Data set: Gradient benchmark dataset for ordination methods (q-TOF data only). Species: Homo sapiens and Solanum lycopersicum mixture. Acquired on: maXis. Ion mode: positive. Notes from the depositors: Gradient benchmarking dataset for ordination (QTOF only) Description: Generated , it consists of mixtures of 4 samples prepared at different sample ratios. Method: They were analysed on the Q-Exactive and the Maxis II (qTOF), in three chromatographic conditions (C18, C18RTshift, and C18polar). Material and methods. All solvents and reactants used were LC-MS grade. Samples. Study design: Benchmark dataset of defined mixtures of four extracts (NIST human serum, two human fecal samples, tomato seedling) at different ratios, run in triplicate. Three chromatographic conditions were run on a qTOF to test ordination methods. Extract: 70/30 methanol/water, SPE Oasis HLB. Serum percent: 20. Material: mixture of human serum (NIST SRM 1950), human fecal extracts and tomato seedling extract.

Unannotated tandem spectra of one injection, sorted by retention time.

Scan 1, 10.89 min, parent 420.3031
95.083 4
108.043 13
109.098 3
110.059 10
136.038 100
137.041 9
138.051 4
154.049 11
164.034 2
220.095 2
267.269 3
376.320 3
402.300 16
403.302 3

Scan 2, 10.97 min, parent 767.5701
135.116 3
163.147 5
184.073 37
185.076 6
194.999 6
203.180 4
215.181 5
221.153 3
339.268 7
355.273 5
357.280 100
358.281 22
405.304 4
406.291 3

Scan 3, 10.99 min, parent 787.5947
125.002 2
125.021 2
184.072 100
185.075 9
262.259 2
313.269 4
405.166 1
405.297 77
406.300 19
407.309 3
524.506 2
672.506 2
784.588 1
785.600 1

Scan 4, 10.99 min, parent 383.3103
91.054 9
95.047 40
107.087 6
109.102 13
113.059 100
114.059 7
135.117 10
175.144 7
180.036 8
191.179 6
209.078 7
251.125 6
305.288 25
306.279 7

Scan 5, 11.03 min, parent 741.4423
121.102 15
184.069 37
266.090 10
306.277 23
306.308 12
307.222 17
337.272 17
341.163 15
491.259 100
492.255 37
493.270 17
571.470 12
572.476 11
629.445 12

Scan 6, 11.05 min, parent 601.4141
145.099 19
157.098 15
165.091 40
191.104 13
203.142 25
209.129 13
221.152 100
234.163 15
247.167 16
287.197 14
313.218 15
325.215 14
340.241 26
352.238 23

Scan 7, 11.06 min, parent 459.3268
144.079 23
145.089 4
198.123 4
209.082 4
210.110 4
223.084 16
224.094 100
225.101 23
226.105 5
237.099 7
292.078 4
347.131 5
348.149 5
403.203 6

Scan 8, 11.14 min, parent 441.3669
109.098 10
119.080 6
135.080 6
137.133 7
149.094 11
149.135 10
175.156 8
187.146 10
189.163 9
261.216 7
287.234 6
288.239 8
423.363 9
441.373 100

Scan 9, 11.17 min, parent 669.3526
149.134 4
180.095 4
222.183 5
237.115 5
286.025 23
288.026 7
306.278 100
307.286 15
318.055 21
346.088 10
364.094 6
365.094 7
525.499 5
622.029 8

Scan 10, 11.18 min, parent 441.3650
133.099 4
135.079 4
135.116 6
137.131 3
149.094 8
175.147 3
177.164 6
189.165 7
233.189 5
235.171 8
287.237 12
288.239 3
423.362 5
441.372 100

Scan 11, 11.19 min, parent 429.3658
123.080 3
137.095 10
151.073 12
164.089 3
165.091 100
166.093 13
167.097 2
179.104 6
189.090 3
191.103 12
192.107 2
205.120 10
215.179 2
219.133 3

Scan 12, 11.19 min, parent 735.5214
127.024 5
184.073 100
185.079 9
186.081 5
592.437 39
593.439 18
594.439 10
609.437 6
610.448 34
611.450 16
612.467 8
717.525 23
718.531 19
735.528 18

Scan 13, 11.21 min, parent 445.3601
149.095 7
164.082 25
165.090 100
166.094 9
175.110 4
177.090 8
179.106 5
189.090 5
191.106 14
203.104 7
205.121 24
231.138 4
428.364 27
429.369 11

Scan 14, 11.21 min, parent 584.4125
109.101 9
145.100 13
157.099 11
159.114 7
165.091 9
171.118 9
185.134 8
197.131 8
203.142 8
221.152 13
299.139 100
300.140 19
504.358 11
558.018 9

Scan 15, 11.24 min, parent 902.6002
236.090 3
321.260 5
339.269 14
340.269 3
357.276 10
358.280 3
492.309 100
493.312 35
494.314 6
510.319 3
848.576 3
866.588 3
884.603 3
902.611 4

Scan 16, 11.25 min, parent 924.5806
153.050 20
184.069 18
468.366 32
469.354 25
481.231 25
492.301 18
493.301 25
532.264 18
532.305 100
533.302 35
534.336 19
922.017 87
923.043 23

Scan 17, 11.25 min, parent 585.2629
145.102 6
147.119 7
157.101 10
159.119 6
161.134 6
171.118 9
197.132 8
221.152 16
286.126 6
299.138 100
300.142 16
352.239 7
504.357 7
558.014 10

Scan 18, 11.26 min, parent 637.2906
476.215 7
486.212 5
515.248 5
559.268 100
560.278 32
577.276 7
587.254 8
588.267 14
619.229 5
619.289 41
620.299 19
634.476 6
635.434 6
637.299 30

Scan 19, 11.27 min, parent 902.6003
236.093 3
321.257 4
339.268 14
340.270 4
357.278 8
382.201 2
492.311 100
493.315 32
494.318 5
510.324 4
848.579 3
849.589 2
866.591 3
884.600 2

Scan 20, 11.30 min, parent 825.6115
253.191 2
287.201 3
289.218 3
357.277 15
358.287 2
379.304 3
397.309 100
398.314 21
399.314 4
415.328 2
423.308 5
437.195 2
753.584 2
771.592 3

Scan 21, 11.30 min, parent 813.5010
124.996 2
180.101 2
184.072 100
185.077 10
186.077 4
409.326 3
423.315 3
519.300 6
520.302 2
535.291 8
810.609 3
811.549 2
811.603 2
813.512 33

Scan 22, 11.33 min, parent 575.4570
95.084 30
107.084 34
109.098 20
121.101 28
123.117 26
125.095 24
133.099 19
147.116 18
161.128 40
165.130 22
263.236 20
277.217 100
278.217 21
295.231 42

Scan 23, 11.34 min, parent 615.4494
122.031 12
171.110 15
191.145 14
239.121 15
273.220 12
317.205 35
335.215 100
369.201 15
613.437 16

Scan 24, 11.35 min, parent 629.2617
109.089 43
119.082 46
123.038 62
123.079 41
126.135 42
178.094 45
281.173 57
319.225 51
380.213 48
627.449 100

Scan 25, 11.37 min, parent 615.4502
107.085 7
109.100 7
195.100 11
317.205 22
329.247 8
335.217 100
336.222 13
337.235 42
338.224 10
595.429 16
596.450 10
597.437 9
599.421 8
613.438 36

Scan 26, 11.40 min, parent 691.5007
151.080 4
197.073 4
269.137 4
339.287 4
341.231 6
353.230 27
354.234 4
355.259 6
395.251 6
409.256 37
410.271 5
522.520 5
689.501 19
691.511 100

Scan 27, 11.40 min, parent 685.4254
109.097 22
112.999 21
161.131 32
165.162 21
195.099 18
221.116 21
257.113 21
313.269 26
317.243 43
573.490 100
574.493 36
575.483 37
643.424 30
683.487 48

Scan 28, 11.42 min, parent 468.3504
178.982 3
186.065 39
187.034 5
187.070 9
204.076 4
215.111 4
227.101 6
263.129 4
268.182 4
281.177 4
285.182 11
305.281 26
325.181 4
468.357 100

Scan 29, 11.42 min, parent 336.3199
95.046 15
98.058 100
109.101 21
112.070 13
123.115 19
126.091 17
140.103 24
154.121 54
165.160 13
168.137 34
182.152 23
212.234 24
224.196 18
280.259 38

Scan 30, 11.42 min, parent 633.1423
223.064 5
225.043 5
227.036 3
285.009 6
287.011 3
299.063 6
300.061 4
301.059 5
355.072 6
356.072 7
357.071 9
358.067 3
361.027 4
633.151 100

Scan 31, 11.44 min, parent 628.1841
223.063 52
224.064 12
225.043 35
266.998 11
281.050 11
285.010 53
286.011 13
299.062 55
300.062 13
355.070 100
356.070 32
357.069 15
359.029 25
371.101 14

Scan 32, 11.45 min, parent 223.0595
151.026 11
155.974 7
169.032 19
171.012 7
191.000 69
192.005 7
196.974 20
207.031 100
208.035 16
209.010 85
210.011 14
211.007 8
214.987 12
216.989 6

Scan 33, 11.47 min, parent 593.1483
149.044 24
167.056 37
221.085 29
225.039 25
239.093 58
267.000 16
281.049 19
285.008 100
286.010 26
299.061 46
300.063 16
355.069 74
356.067 19
418.997 16

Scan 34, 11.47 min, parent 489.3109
95.087 11
109.098 5
119.086 4
121.097 6
133.101 6
135.112 4
147.116 4
149.134 6
163.150 4
369.273 6
407.338 4
429.297 43
430.304 8
489.316 100

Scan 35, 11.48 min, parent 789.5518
184.072 16
185.074 1
337.269 1
357.276 2
358.282 2
359.284 1
397.271 5
398.272 1
415.279 6
416.284 2
786.600 1
787.191 1
789.563 100

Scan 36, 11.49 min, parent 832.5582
184.074 8
262.251 31
263.253 11
280.262 13
313.271 100
314.272 24
360.226 23
404.316 6
422.329 18
423.324 9
440.343 5
654.486 9
672.497 28
673.506 9

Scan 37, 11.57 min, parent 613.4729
109.100 41
121.100 38
133.100 34
135.116 34
147.116 35
149.132 39
159.117 34
161.131 37
173.132 40
259.206 46
261.220 70
335.258 100
337.274 41
595.472 45

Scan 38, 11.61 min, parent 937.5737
109.099 8
147.113 6
149.132 6
243.209 6
261.221 17
333.242 6
335.256 100
336.260 17
351.234 6
369.238 8
595.467 6
613.481 12
614.489 6
757.534 6

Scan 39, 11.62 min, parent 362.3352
95.085 7
98.060 4
105.072 5
109.101 8
110.060 4
121.100 4
126.092 5
145.102 5
147.116 4
154.122 11
180.134 4
182.152 4
306.280 5
362.341 100

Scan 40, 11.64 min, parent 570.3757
182.049 100
183.050 5
194.052 19
196.063 42
197.068 4
250.112 32
251.118 6
284.295 9
312.325 4
502.325 17
503.319 7
514.322 20
515.319 8
570.380 19

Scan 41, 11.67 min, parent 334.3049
98.056 82
105.064 42
109.101 43
140.103 43
152.108 100
178.046 43
182.104 48
200.861 61
263.225 49
279.092 41
280.294 45

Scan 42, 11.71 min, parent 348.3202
112.072 100
138.083 63
164.156 35

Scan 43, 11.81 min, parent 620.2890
289.943 8
331.955 13
393.971 22
413.976 16
415.972 14
455.988 23
475.994 22
477.989 37
540.006 100
541.007 8
558.016 33
561.284 67
562.287 22
593.277 8

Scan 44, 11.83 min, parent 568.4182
119.084 64
133.100 56
145.100 100
147.115 57
157.099 83
159.117 64
171.115 63
173.132 52
175.146 54
183.118 43
187.149 45
197.132 55
209.131 53
211.147 42

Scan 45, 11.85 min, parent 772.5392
128.069 4
147.114 4
184.073 24
256.210 3
313.273 24
314.271 4
362.305 100
363.306 31
380.326 5
460.288 8
712.572 6
713.586 5
769.546 3
772.543 7

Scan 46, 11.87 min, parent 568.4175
107.084 33
119.084 48
133.100 45
145.100 100
147.116 31
157.100 57
159.115 42
171.116 46
173.132 42
183.117 49
185.131 39
197.131 49
209.132 56
211.147 38

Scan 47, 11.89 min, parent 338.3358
93.068 38
95.084 67
97.100 54
100.075 49
107.082 66
111.079 58
111.114 33
114.089 32
121.099 50
125.094 38
135.115 100
139.109 31
149.132 58
321.324 33

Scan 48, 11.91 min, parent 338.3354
93.068 50
95.084 73
97.063 42
97.099 77
100.073 69
107.083 97
109.100 74
111.080 65
114.090 67
121.100 99
125.094 45
135.116 100
139.111 48
149.131 79

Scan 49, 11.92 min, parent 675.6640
95.086 5
111.113 5
114.089 5
121.096 6
135.115 5
149.130 7
177.163 7
184.073 32
254.248 6
303.305 21
321.314 38
322.316 6
338.341 100
339.344 20

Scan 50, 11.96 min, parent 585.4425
121.099 23
133.099 22
135.115 22
147.115 20
149.132 25
159.116 18
161.131 17
173.132 20
187.146 17
261.221 20
307.227 23
335.256 22
567.440 22
585.451 100

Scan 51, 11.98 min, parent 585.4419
109.100 77
121.100 73
133.100 75
135.115 98
145.100 68
147.117 81
149.131 62
159.116 86
173.131 75
187.147 62
261.221 68
307.226 93
335.258 100
567.438 82

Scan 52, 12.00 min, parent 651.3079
486.203 6
503.247 9
545.252 6
549.289 8
559.271 100
560.223 6
560.274 38
561.275 8
587.267 19
588.257 13
619.288 47
620.294 25
621.287 7
649.494 7

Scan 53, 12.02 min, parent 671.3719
286.025 14
288.026 5
308.294 100
309.299 25
318.054 17
319.052 3
320.047 4
346.085 6
348.081 3
364.093 11
366.084 3
407.137 3
669.471 6
671.375 7

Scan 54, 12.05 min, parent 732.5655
135.116 10
149.130 8
158.082 10
184.072 41
211.147 8
213.163 7
215.178 12
229.160 9
304.191 7
321.256 16
339.267 30
340.272 9
414.299 100
415.303 29

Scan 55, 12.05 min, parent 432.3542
135.082 4
150.070 5
151.075 22
152.081 24
163.110 6
164.083 21
165.089 5
173.094 4
189.085 13
190.094 4
191.106 100
192.110 9
203.105 9
205.123 7

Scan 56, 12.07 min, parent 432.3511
109.099 5
135.079 8
151.074 30
152.081 11
163.109 5
164.082 30
165.087 5
177.090 4
189.090 17
190.097 4
191.107 100
192.109 10
203.105 6
205.124 5

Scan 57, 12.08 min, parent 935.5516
313.275 19
491.260 12
492.272 14
643.466 13
657.347 28
658.352 25
681.332 19
682.345 25
769.491 100
770.487 69
932.606 15
933.593 15

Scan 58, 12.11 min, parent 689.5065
109.100 7
139.108 4
155.038 4
184.072 4
195.002 8
294.241 4
446.326 4
516.284 3
574.485 8
575.506 7
576.505 4
686.470 5
687.442 6
689.514 100

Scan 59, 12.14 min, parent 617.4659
289.949 9
290.929 10
331.954 9
335.217 38
339.252 20
393.975 17
413.976 9
455.984 12
476.000 11
477.979 14
540.001 61
558.014 13
561.285 17
617.474 100

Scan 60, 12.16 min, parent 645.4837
95.079 4
195.100 3
211.097 4
265.132 4
353.223 3
399.231 4
643.298 5
643.453 5
645.488 100

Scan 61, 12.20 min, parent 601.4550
86.094 5
119.084 5
137.057 5
165.095 8
227.139 5
599.470 10
601.461 100

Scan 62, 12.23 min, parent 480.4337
139.111 4
196.205 25
208.205 100
209.206 16
219.129 6
226.220 4
375.260 4

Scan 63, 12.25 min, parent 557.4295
81.070 80
121.058 100
149.095 95
165.096 99
195.132 64

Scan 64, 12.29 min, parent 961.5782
335.262 2
391.224 2
526.342 2
681.348 4
682.357 3
683.359 11
684.380 2
736.535 5
961.585 100

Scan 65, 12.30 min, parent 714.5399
233.227 5
245.226 4
250.252 11
262.252 100
263.256 19
272.258 4
280.263 12
281.264 2
504.476 3
516.477 12
517.481 5
518.491 4
534.488 8
535.491 3

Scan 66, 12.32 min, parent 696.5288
233.226 6
245.229 6
250.251 2
251.258 3
262.253 100
263.257 18
280.261 6
281.268 3
516.478 12
517.480 5
518.490 3
552.533 6
553.542 2
622.034 3

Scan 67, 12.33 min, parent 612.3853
135.116 6
182.049 100
183.052 7
194.048 18
196.064 28
250.114 31
261.221 5
335.255 5
337.271 5
544.331 27
545.336 15
556.329 23
557.334 12
612.392 36

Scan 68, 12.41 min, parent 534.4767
94.065 8
105.073 8
133.099 5
250.252 17
251.037 7
262.253 100
263.251 19
280.262 12
282.284 13

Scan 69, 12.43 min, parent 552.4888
93.071 10
119.083 24
145.097 16
173.133 12
175.148 10
187.146 12
195.118 11
211.147 10
213.163 11
225.168 10
262.252 100
263.253 15
280.259 12
550.626 28

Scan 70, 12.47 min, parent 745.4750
97.026 10
119.082 6
184.072 100
185.085 9
187.066 6
263.118 6
311.253 8
491.263 55
492.259 18
495.287 29
496.301 16
550.507 6
573.481 7
743.546 6

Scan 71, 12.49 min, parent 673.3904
142.119 7
156.136 9
184.071 9
200.162 9
208.058 8
223.090 9
308.296 100
309.297 26
334.075 8
355.264 11
641.378 9
642.370 8
671.403 7
671.485 9

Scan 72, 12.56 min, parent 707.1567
134.979 58
223.064 62
224.066 64
285.010 66
299.061 54
300.072 49
355.070 74
356.068 66
357.074 41
358.075 47
551.333 42
595.474 100
596.472 46
607.385 57

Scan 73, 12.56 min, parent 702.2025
184.072 50
223.063 51
225.042 27
281.049 19
285.009 41
299.061 65
341.022 18
355.069 100
356.069 31
357.065 19
359.029 45
360.028 20
371.100 22
429.085 14

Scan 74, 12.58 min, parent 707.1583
223.063 4
225.061 3
285.009 3
287.005 3
299.061 5
300.062 3
301.058 6
355.069 5
356.068 6
357.067 10
358.070 3
359.026 3
361.028 4
707.169 100

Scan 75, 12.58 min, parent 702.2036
167.055 12
223.063 50
225.044 26
281.051 13
285.009 38
299.061 59
300.062 17
355.069 100
356.070 35
357.067 19
359.028 51
360.028 17
371.099 17
429.089 19

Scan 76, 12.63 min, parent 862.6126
252.268 8
253.273 2
256.263 3
264.268 100
265.271 19
266.278 3
282.277 16
283.278 2
502.501 10
504.520 2
520.507 32
521.509 11
844.614 4
845.606 3

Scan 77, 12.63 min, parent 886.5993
163.150 7
236.089 6
305.978 4
323.270 9
341.286 10
342.289 4
357.277 16
494.325 100
495.330 34
496.333 12
627.535 5
851.599 4
884.535 4
884.612 36

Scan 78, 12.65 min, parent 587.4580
95.085 35
107.083 28
121.098 28
133.099 26
135.116 31
147.114 34
149.131 36
261.223 31
309.242 57
335.257 44
495.424 25
558.013 26
569.459 29
587.466 100

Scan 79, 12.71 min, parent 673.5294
149.131 6
184.070 6
201.163 10
205.126 7
215.179 11
245.154 19
247.167 7
309.256 49
310.256 12
337.253 31
338.264 12
355.262 100
356.260 15
357.271 12

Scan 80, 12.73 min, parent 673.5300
145.100 8
147.117 5
149.131 6
215.179 8
227.141 9
245.153 23
309.258 54
310.259 15
319.246 6
337.252 35
338.253 10
355.263 100
356.267 26
373.273 5

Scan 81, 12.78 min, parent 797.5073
103.037 1
184.072 13
185.039 1
185.085 2
335.254 4
364.322 2
519.294 38
520.237 1
520.298 11
521.305 3
538.504 1
794.574 2
795.571 2
797.517 100

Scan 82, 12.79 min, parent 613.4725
109.099 70
121.099 65
133.100 49
135.115 50
147.116 48
149.129 70
161.131 51
163.150 49
173.132 64
259.204 77
261.220 95
335.258 100
337.273 47
595.471 75

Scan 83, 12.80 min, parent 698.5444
184.074 6
250.254 5
262.252 100
263.254 20
280.263 17
281.269 2
401.259 9
402.267 4
500.475 3
518.493 8
519.500 4
680.537 3
695.520 5
696.523 3

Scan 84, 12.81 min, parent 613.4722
109.100 41
121.100 47
133.099 42
135.116 50
147.116 53
149.131 46
159.115 43
161.132 48
173.131 59
259.207 51
261.221 76
335.257 100
337.274 53
595.469 52

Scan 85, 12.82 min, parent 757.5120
107.083 7
133.102 5
135.116 8
145.101 6
159.115 4
161.131 4
173.129 7
184.073 100
185.072 4
259.205 5
261.221 12
335.256 12
369.239 6
479.298 4

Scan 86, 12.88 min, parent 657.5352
135.115 9
147.116 8
161.131 6
189.165 6
201.161 7
215.182 15
243.211 7
247.170 9
247.238 12
261.184 18
265.254 10
283.265 6
357.277 100
358.283 31

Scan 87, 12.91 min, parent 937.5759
127.945 3
573.481 3
659.361 9
681.338 7
797.534 4
798.528 10
934.575 3
937.588 100

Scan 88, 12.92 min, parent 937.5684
497.304 30
519.288 20
659.365 100
660.361 67
661.369 14
681.288 17
681.344 53
682.363 35
683.366 17
775.532 29
797.520 40
798.531 29

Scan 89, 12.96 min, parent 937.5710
313.278 1
519.297 1
659.359 4
660.364 1
681.344 7
682.349 3
683.342 1
775.527 1
776.519 1
937.584 100

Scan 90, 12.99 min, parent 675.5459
147.115 8
149.134 6
161.133 7
189.161 5
201.161 5
202.164 6
221.148 9
235.167 5
247.169 10
248.172 4
311.270 5
339.248 5
357.277 100
358.282 31

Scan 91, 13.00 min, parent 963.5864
313.275 5
335.258 4
336.277 4
683.361 19
684.368 6
963.599 100
